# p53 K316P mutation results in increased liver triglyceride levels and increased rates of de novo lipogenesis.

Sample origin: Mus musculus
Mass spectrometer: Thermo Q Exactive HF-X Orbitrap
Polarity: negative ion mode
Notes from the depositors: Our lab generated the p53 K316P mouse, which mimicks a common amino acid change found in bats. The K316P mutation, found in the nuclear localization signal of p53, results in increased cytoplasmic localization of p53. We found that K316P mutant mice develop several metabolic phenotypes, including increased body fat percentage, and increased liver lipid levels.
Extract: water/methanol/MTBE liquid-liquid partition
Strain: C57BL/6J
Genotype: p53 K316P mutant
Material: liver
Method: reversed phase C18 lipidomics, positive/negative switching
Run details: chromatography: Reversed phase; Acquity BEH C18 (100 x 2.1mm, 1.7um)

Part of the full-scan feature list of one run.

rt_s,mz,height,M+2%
884,521.0040,7.7e4,-
884,412.9855,7.4e4,-
885,1111.9371,4.6e5,-
885,863.5251,4.3e5,-
885,1536.0902,2.4e5,-
885,318.9818,1.3e5,-
885,394.9949,1.1e5,-
885,312.9916,1.0e5,-
885,421.0106,9.8e4,-
885,389.0046,9.8e4,-
885,436.9858,9.7e4,-
885,269.0027,9.2e4,-
885,367.9069,9.2e4,-
885,461.0427,8.8e4,-
885,499.0018,8.7e4,-
885,369.0162,8.0e4,-
885,488.9977,7.7e4,-
885,494.9891,6.7e4,-
886,1697.2249,5.2e5,29
886,1716.2448,3.6e5,65
886,1418.1008,2.3e5,-
886,1265.9812,2.0e5,-
886,483.0078,1.2e5,-
886,587.0147,1.2e5,-
886,455.0325,1.2e5,-
886,480.9915,1.1e5,-
886,465.0170,1.1e5,-
886,893.0407,1.1e5,-
886,399.0070,1.1e5,-
886,283.2645,9.9e4,-
886,535.0018,9.9e4,-
886,259.0007,9.5e4,-
888,804.5758,3.9e5,-
888,830.5945,3.5e5,-
888,854.5934,3.4e5,-
888,408.9918,1.5e5,-
888,791.5444,1.3e5,-
888,605.6252,1.3e5,-
888,831.6598,1.2e5,-
888,372.9909,1.1e5,-
888,444.9922,1.1e5,-
888,509.0042,1.1e5,-
888,547.0214,1.0e5,-
888,319.0002,1.0e5,-
888,555.0074,9.5e4,-
888,256.9845,9.1e4,-
888,317.0032,7.9e4,-
888,272.9963,7.7e4,-
889,326.9883,1.4e5,-
889,419.0328,1.3e5,-
889,489.0171,1.3e5,-
889,1165.9867,1.1e5,-
889,342.9813,1.0e5,-
889,271.0008,9.2e4,-
889,214.9932,8.7e4,-
889,513.0169,8.1e4,-
889,271.2280,6.4e4,-
890,248.9606,1.8e5,-
890,323.0133,1.5e5,-
890,346.9941,1.5e5,-
890,310.1779,1.4e5,-
890,458.9891,1.2e5,-
890,401.0228,1.1e5,-
890,396.9913,1.1e5,-
890,377.0047,1.1e5,-
890,485.0240,9.9e4,-
890,514.9948,9.3e4,-
890,495.0265,7.7e4,-
892,1013.0460,1.6e5,-
892,591.6097,1.6e5,-
892,647.6730,1.3e5,-
892,529.0110,1.1e5,-
892,329.0039,1.1e5,-
892,671.4672,1.0e5,-
892,344.9793,9.2e4,-
892,422.9891,8.6e4,-
892,305.0229,7.6e4,-
893,1065.9339,2.9e5,-
893,523.0016,1.4e5,-
893,1479.0146,1.2e5,-
893,213.0142,8.7e4,-
894,958.8826,6.0e5,-
894,397.2269,4.0e5,-
894,395.0130,1.1e5,-
894,503.0143,1.0e5,-
894,483.0459,9.5e4,-
896,437.0038,1.2e5,-
896,492.9914,1.2e5,-
896,524.9983,1.1e5,-
896,469.2842,1.1e5,-
896,535.0013,9.4e4,-
897,425.2586,2.0e5,-
897,267.1440,2.0e5,-
897,405.0164,1.4e5,-
897,863.6293,1.2e5,-
897,529.3058,1.2e5,-
897,407.0133,1.1e5,-
897,381.0164,1.1e5,-
897,547.0014,9.4e4,-
897,427.0193,7.8e4,-
899,890.1025,2.0e5,-
899,768.5503,1.2e5,-
899,477.0169,1.1e5,-
899,400.9856,1.0e5,-
899,1745.2803,9.7e4,-
899,279.0065,8.4e4,-
899,218.9880,8.3e4,-
899,373.0696,8.2e4,-
900,863.5261,4.5e5,-
900,279.1637,1.4e5,-
900,374.9886,1.2e5,-
900,344.9974,1.1e5,-
900,397.0103,1.1e5,-
900,573.3317,1.1e5,-
900,259.0175,9.8e4,-
900,386.9884,9.6e4,-
900,475.0198,9.2e4,-
900,417.0166,7.6e4,-
900,361.1667,7.3e4,-
901,764.5230,1.6e5,-
901,496.0999,1.4e5,-
901,354.9815,1.1e5,-
901,463.0196,1.1e5,-
901,240.9899,1.1e5,-
902,266.1517,4.6e5,-
902,1566.9644,1.9e5,-
902,1075.0729,1.7e5,-
902,316.9481,1.3e5,-
902,527.0143,1.3e5,-
902,555.0078,1.2e5,-
902,551.0342,1.2e5,-
902,442.0189,8.6e4,-
904,350.9886,1.6e5,-
904,356.9977,1.3e5,-
904,1666.9589,1.3e5,-
904,549.0179,1.2e5,-
904,511.0200,1.2e5,-
904,500.0416,1.1e5,-
904,331.0216,1.0e5,-
904,276.9912,1.0e5,-
904,448.9861,9.0e4,-
904,220.9842,8.5e4,-
904,399.0265,8.2e4,-
905,862.6295,3.1e5,-
905,864.5385,1.6e5,-
905,1819.1966,1.3e5,-
905,354.2040,1.3e5,-
905,862.5412,1.2e5,-
905,488.9986,1.1e5,-
905,902.6127,1.0e5,-
905,396.9913,9.6e4,-
905,327.0065,9.4e4,-
906,648.0480,1.2e5,-
906,347.0127,1.1e5,-
906,364.9845,1.1e5,-
906,470.9896,1.1e5,-
906,497.0047,1.1e5,-
906,262.9943,9.1e4,-
908,350.1257,2.3e5,-
908,1054.0897,2.2e5,-
908,280.9398,2.1e5,-
908,467.0140,1.4e5,-
908,1455.0105,1.3e5,-
908,351.0073,1.2e5,-
908,1426.9833,1.2e5,-
908,487.0013,1.1e5,-
908,280.9847,9.8e4,-
908,438.9829,9.4e4,-
908,282.9815,9.1e4,-
908,244.9847,6.9e4,-
908,449.0238,6.8e4,-
909,862.5744,1.4e5,-
909,794.5709,1.1e5,-
909,404.9976,9.6e4,-
909,420.9915,7.5e4,-
910,1113.0175,3.5e5,-
910,1427.9948,2.5e5,-
910,633.6565,2.0e5,-
910,855.5962,1.5e5,-
910,1725.2521,1.4e5,-
911,898.6074,1.4e5,-
911,278.9869,1.1e5,-
911,477.0166,1.1e5,-
911,508.9856,9.7e4,-
913,960.8989,5.1e5,34
913,1478.0071,1.3e5,-
913,415.0010,1.2e5,-
913,1401.9801,1.2e5,-
913,411.0065,1.2e5,-
913,770.0774,8.6e4,-
914,619.6407,2.2e5,-
914,791.5450,1.0e5,-
914,310.9937,9.6e4,-
914,334.9944,9.5e4,-
914,565.0494,9.0e4,-
914,402.9822,7.0e4,-
915,1423.9608,1.5e5,-
915,1724.2496,1.4e5,-
915,801.8450,1.2e5,-
915,465.3053,1.1e5,-
